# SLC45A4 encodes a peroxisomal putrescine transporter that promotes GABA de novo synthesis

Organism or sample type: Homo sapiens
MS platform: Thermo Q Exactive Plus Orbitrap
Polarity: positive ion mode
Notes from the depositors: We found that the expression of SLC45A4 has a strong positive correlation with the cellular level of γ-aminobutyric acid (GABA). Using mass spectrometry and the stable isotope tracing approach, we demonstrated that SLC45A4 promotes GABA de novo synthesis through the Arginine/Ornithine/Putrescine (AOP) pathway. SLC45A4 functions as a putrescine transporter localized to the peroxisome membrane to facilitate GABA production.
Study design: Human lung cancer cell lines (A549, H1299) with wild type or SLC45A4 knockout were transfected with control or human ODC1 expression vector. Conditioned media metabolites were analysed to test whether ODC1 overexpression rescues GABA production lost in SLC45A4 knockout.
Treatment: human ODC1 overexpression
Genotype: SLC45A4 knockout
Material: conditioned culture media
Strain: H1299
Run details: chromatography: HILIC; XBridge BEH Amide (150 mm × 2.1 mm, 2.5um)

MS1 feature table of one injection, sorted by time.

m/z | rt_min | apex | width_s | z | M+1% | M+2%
141.066 | 18.99 | 4.5e4 | 206 | - | - | -
287.100 | 18.99 | 2.0e5 | 179 | - | - | -
144.175 | 19.00 | 9.1e4 | 100 | - | - | -
302.090 | 19.00 | 5.7e4 | 154 | - | - | -
772.274 | 19.02 | 9.8e4 | 30 | - | - | -
115.095 | 19.02 | 6.1e4 | 305 | - | - | -
773.275 | 19.05 | 6.9e4 | 27 | - | - | -
180.982 | 19.05 | 5.9e4 | 157 | - | - | -
386.074 | 19.07 | 5.6e4 | 152 | - | - | -
774.273 | 19.07 | 5.2e4 | 27 | - | - | -
368.064 | 19.10 | 5.9e4 | 139 | - | - | -
326.196 | 19.10 | 5.0e4 | 149 | - | - | -
241.095 | 19.12 | 8.6e4 | 167 | - | - | -
161.046 | 19.13 | 6.1e4 | 165 | - | - | -
216.099 | 19.13 | 5.1e4 | 168 | - | - | -
186.185 | 19.15 | 5.7e4 | 175 | - | - | -
390.046 | 19.16 | 4.9e4 | 214 | - | - | -
256.264 | 19.18 | 1.2e5 | 111 | - | - | -
325.212 | 19.22 | 5.2e4 | 173 | - | - | -
294.207 | 19.24 | 1.4e5 | 179 | - | - | -
357.096 | 19.24 | 5.6e4 | 119 | - | - | -
103.087 | 19.27 | 1.0e5 | 158 | - | - | -
210.041 | 19.30 | 1.1e5 | 166 | - | - | -
226.055 | 19.37 | 7.8e4 | 165 | - | - | -
160.062 | 19.41 | 2.0e5 | 158 | - | - | -
178.073 | 19.45 | 4.8e4 | 174 | - | - | -
396.128 | 19.46 | 5.1e4 | 104 | - | - | -
403.101 | 19.48 | 7.9e4 | 178 | - | - | -
179.057 | 19.49 | 4.9e4 | 165 | - | - | -
344.207 | 19.52 | 5.0e4 | 149 | - | - | -
386.095 | 19.55 | 6.6e4 | 163 | - | - | -
138.030 | 19.57 | 1.2e5 | 155 | - | - | -
151.123 | 19.58 | 4.8e4 | 219 | - | - | -
198.062 | 19.59 | 5.0e4 | 99 | - | - | -
158.056 | 19.60 | 5.3e4 | 115 | - | - | -
279.074 | 19.64 | 1.2e5 | 173 | - | - | -
113.035 | 19.68 | 5.0e4 | 168 | - | - | -
217.107 | 19.70 | 9.2e4 | 6 | - | - | -
250.058 | 19.70 | 7.8e4 | 140 | - | - | -
217.107 | 19.77 | 9.4e4 | 4 | - | - | -
550.629 | 19.84 | 1.1e5 | 45 | 1 | 45 | -
232.066 | 19.87 | 4.7e4 | 126 | - | - | -
178.134 | 19.92 | 2.2e5 | 38 | - | - | -
173.079 | 19.92 | 1.6e5 | 147 | - | - | -
129.077 | 19.93 | 5.7e4 | 95 | - | - | -
289.293 | 19.95 | 4.8e4 | 186 | - | - | -
269.090 | 19.96 | 4.7e4 | 115 | - | - | -
116.144 | 20.14 | 1.9e5 | 74 | - | - | -
231.084 | 20.14 | 4.6e4 | 73 | - | - | -
143.118 | 20.28 | 9.7e4 | 86 | - | - | -
102.067 | 20.46 | 2.3e5 | 56 | - | - | -
254.029 | 20.58 | 4.5e4 | 167 | - | - | -
158.154 | 20.60 | 2.0e5 | 123 | - | - | -
252.171 | 21.18 | 8.3e4 | 45 | - | - | -
119.126 | 21.35 | 6.4e4 | 31 | - | - | -
116.090 | 21.35 | 9.1e4 | 53 | - | - | -
420.279 | 21.45 | 2.7e5 | 84 | 1 | 16 | -
254.136 | 21.51 | 1.5e5 | 24 | - | - | -
153.090 | 21.52 | 2.0e5 | 22 | - | - | -
227.187 | 21.53 | 1.3e5 | 37 | - | - | -
155.087 | 21.53 | 6.8e4 | 20 | - | - | -
236.126 | 21.55 | 1.4e5 | 47 | - | - | -
721.507 | 21.55 | 7.0e4 | 24 | - | - | -
117.114 | 21.55 | 2.7e5 | 21 | - | - | -
297.202 | 21.56 | 5.5e4 | 26 | - | - | -
180.109 | 21.56 | 1.5e5 | 19 | - | - | -
255.120 | 21.57 | 2.1e5 | 29 | - | - | -
253.176 | 21.58 | 1.7e5 | 37 | - | - | -
457.304 | 21.60 | 5.1e4 | 90 | - | - | -
177.143 | 21.61 | 4.6e4 | 31 | - | - | -
569.937 | 21.76 | 4.5e4 | 4 | - | - | -
188.118 | 21.91 | 4.5e4 | 13 | - | - | -
595.935 | 21.94 | 5.3e4 | 3 | - | - | -
